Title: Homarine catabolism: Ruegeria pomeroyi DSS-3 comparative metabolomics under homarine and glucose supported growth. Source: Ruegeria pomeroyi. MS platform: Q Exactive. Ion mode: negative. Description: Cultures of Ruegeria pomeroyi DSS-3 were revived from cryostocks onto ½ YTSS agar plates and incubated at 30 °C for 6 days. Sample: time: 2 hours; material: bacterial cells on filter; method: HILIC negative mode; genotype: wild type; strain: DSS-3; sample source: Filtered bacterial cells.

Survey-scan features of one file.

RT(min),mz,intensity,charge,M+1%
14.52,149.008,6.8e4,-,-
14.55,174.946,5.7e4,-,-
14.55,535.084,4.3e4,-,-
14.58,82.048,3.5e4,-,-
14.60,116.927,3.8e5,-,-
14.60,224.906,5.4e4,-,-
14.64,90.970,3.3e5,-,-
14.65,284.268,6.5e4,-,-
14.65,129.018,5.6e4,-,-
14.67,237.124,8.5e4,-,-
14.69,189.040,1.1e5,-,-
14.69,173.008,1.1e5,-,-
14.69,158.934,9.7e4,-,-
14.69,235.953,5.6e4,-,-
14.71,61.017,1.6e5,-,-
14.71,94.029,5.0e4,-,-
14.71,157.011,4.4e4,-,-
14.71,103.039,4.2e4,-,-
14.71,116.958,3.8e4,-,-
14.72,93.033,1.5e5,-,-
14.72,208.934,4.2e4,-,-
14.72,226.818,4.0e4,-,-
14.74,61.016,1.7e5,-,-
14.74,96.984,7.6e4,-,-
14.74,89.023,5.4e4,-,-
14.74,82.960,4.2e4,-,-
14.77,94.003,4.3e4,-,-
14.81,133.013,1.2e5,-,-
14.81,235.121,6.5e4,-,-
14.81,115.002,5.7e4,-,-
14.81,117.091,4.7e4,-,-
14.81,228.070,4.3e4,-,-
14.81,103.039,3.6e4,-,-
14.82,78.918,4.5e4,-,-
14.82,80.916,4.3e4,-,-
14.84,172.062,8.5e4,-,-
14.84,310.902,4.3e4,-,-
14.84,110.024,4.2e4,-,-
14.84,200.094,4.0e4,-,-
14.86,129.055,4.7e4,-,-
14.87,175.024,2.4e5,-,-
14.87,108.038,4.4e4,-,-
14.87,185.082,4.0e4,-,-
14.87,123.901,3.5e4,-,-
14.89,100.003,3.9e4,-,-
14.90,76.987,4.5e4,-,-
14.90,128.009,3.8e4,-,-
14.90,112.039,3.7e4,-,-
14.96,96.976,2.5e5,-,-
14.96,61.017,1.2e5,-,-
14.96,80.011,7.8e4,-,-
14.96,98.965,5.9e4,-,-
14.96,84.019,4.6e4,-,-
14.96,226.820,3.9e4,-,-
14.97,272.883,9.1e4,-,-
14.97,157.011,4.2e4,-,-
14.97,101.034,4.2e4,-,-
14.99,237.871,1.1e5,-,-
14.99,61.009,4.6e4,-,-
14.99,100.003,3.9e4,-,-
15.00,240.871,1.4e5,-,-
15.00,209.009,9.0e4,-,-
15.00,165.019,7.4e4,-,-
15.00,105.935,7.1e4,-,-
15.00,67.029,5.7e4,-,-
15.00,162.893,5.7e4,-,-
15.00,152.034,5.0e4,-,-
15.02,92.024,3.0e5,-,-
15.02,66.008,2.0e5,-,-
15.02,121.040,1.1e5,-,-
15.02,147.067,1.1e5,-,-
15.02,69.008,7.9e4,-,-
15.02,89.013,7.3e4,-,-
15.02,146.071,6.9e4,-,-
15.02,116.024,6.1e4,-,-
15.02,236.870,5.9e4,-,-
15.02,150.030,5.4e4,-,-
15.02,146.035,5.3e4,-,-
15.02,98.035,5.2e4,-,-
15.02,123.019,5.1e4,-,-
15.02,164.046,5.0e4,-,-
15.02,203.093,3.7e4,-,-
15.02,72.992,3.4e4,-,-
15.04,238.870,1.2e5,-,-
15.04,173.046,7.4e4,-,-
15.04,239.871,6.9e4,-,-
15.04,190.073,6.8e4,-,-
15.04,210.078,4.3e4,-,-
15.04,178.061,4.2e4,-,-
15.06,117.091,4.9e4,-,-
15.06,61.004,4.7e4,-,-
15.07,242.873,6.5e4,-,-
15.07,155.946,5.3e4,-,-
15.07,129.038,4.4e4,-,-
15.09,75.008,3.5e5,-,-
15.09,90.970,3.4e5,-,-
15.09,173.957,1.8e5,-,-
15.09,232.924,1.5e5,-,-
15.09,234.872,1.2e5,-,-
15.12,100.945,6.9e4,-,-
15.12,160.892,4.2e4,-,-
15.15,318.848,4.7e4,-,-
15.19,165.077,4.5e4,-,-
15.19,174.067,4.1e4,-,-
15.21,69.008,5.7e4,-,-
15.21,161.082,5.3e4,-,-
15.21,84.019,3.5e4,-,-
15.21,225.089,3.5e4,-,-
15.22,66.008,2.1e5,-,-
15.22,107.024,1.3e5,-,-
15.22,61.036,1.1e5,-,-
15.22,105.935,5.1e4,-,-
15.22,94.003,4.7e4,-,-
15.22,120.019,4.0e4,-,-
15.26,77.968,6.2e4,-,-
15.27,78.966,5.7e4,-,-
15.27,111.008,3.8e4,-,-
15.29,89.013,5.2e4,-,-
15.29,98.966,5.0e4,-,-
15.29,119.060,4.0e4,-,-
15.34,129.055,4.5e4,-,-
15.36,118.950,4.6e4,-,-
15.37,214.081,1.2e5,-,-
15.37,61.004,4.8e4,-,-
15.37,239.140,4.0e4,-,-
15.39,61.017,1.1e5,-,-
15.39,84.019,6.1e4,-,-
15.39,164.046,5.7e4,-,-
15.39,76.987,5.4e4,-,-
15.39,179.057,4.0e4,-,-
15.39,84.989,3.9e4,-,-
15.39,98.035,3.4e4,-,-
15.42,96.968,4.0e5,-,-
15.42,103.039,5.1e4,-,-
15.42,100.003,4.9e4,-,-
15.45,96.976,2.2e5,-,-
15.47,91.029,3.7e5,-,-
15.47,112.998,8.7e4,-,-
15.47,195.905,8.1e4,-,-
15.48,61.014,7.9e4,-,-
15.48,152.034,5.0e4,-,-
15.48,221.154,3.5e4,-,-
15.50,67.029,6.4e4,-,-
15.50,129.029,4.7e4,-,-
15.50,226.817,4.7e4,-,-
15.50,61.009,4.2e4,-,-
15.52,166.054,1.5e5,-,-
15.53,210.059,9.4e4,-,-
15.53,118.926,3.7e4,-,-
15.55,118.941,1.6e5,-,-
15.55,174.954,1.2e5,-,-
15.55,171.138,5.7e4,-,-
15.55,61.026,5.6e4,-,-
15.55,164.082,3.7e4,-,-
15.56,117.928,1.3e5,-,-
15.58,144.974,6.5e4,-,-
15.59,214.081,1.0e5,-,-
15.61,61.016,9.8e4,-,-
15.61,61.026,6.4e4,-,-
15.61,158.943,4.5e4,-,-
15.63,61.000,2.6e5,-,-
15.63,126.030,4.6e4,-,-
15.63,226.815,4.1e4,-,-
15.64,213.074,1.4e5,-,-
15.67,61.017,1.2e5,-,-
15.69,118.950,5.1e4,-,-
15.69,200.094,4.0e4,-,-
15.71,160.051,6.3e4,-,-
15.71,115.006,4.5e4,-,-
15.71,226.818,3.7e4,-,-
15.71,95.975,3.5e4,-,-
15.72,148.051,3.6e5,-,-
15.72,92.024,3.4e5,-,-
15.72,65.013,2.9e5,-,-
15.72,134.035,2.5e5,-,-
15.72,122.035,2.4e5,-,-
15.72,96.976,2.2e5,-,-
15.72,133.051,2.1e5,-,-
15.72,65.997,1.7e5,-,-
15.72,107.043,1.7e5,-,-
15.72,97.039,1.7e5,-,-
15.72,107.024,1.6e5,-,-
15.72,186.078,1.4e5,-,-
15.72,108.019,1.4e5,-,-
15.72,189.077,1.3e5,-,-
15.72,149.046,1.2e5,-,-
15.72,187.062,1.1e5,-,-
15.72,202.073,1.0e5,-,-
15.72,177.077,9.7e4,-,-
15.72,198.078,9.6e4,-,-
15.72,146.035,9.0e4,-,-
15.72,144.056,8.4e4,-,-
15.72,164.046,8.2e4,-,-
15.72,69.008,8.1e4,-,-
15.72,140.045,7.7e4,-,-
15.72,134.071,7.2e4,-,-
15.72,133.040,6.9e4,-,-
15.72,165.077,6.4e4,-,-
15.72,116.024,6.1e4,-,-
15.72,178.061,5.6e4,-,-
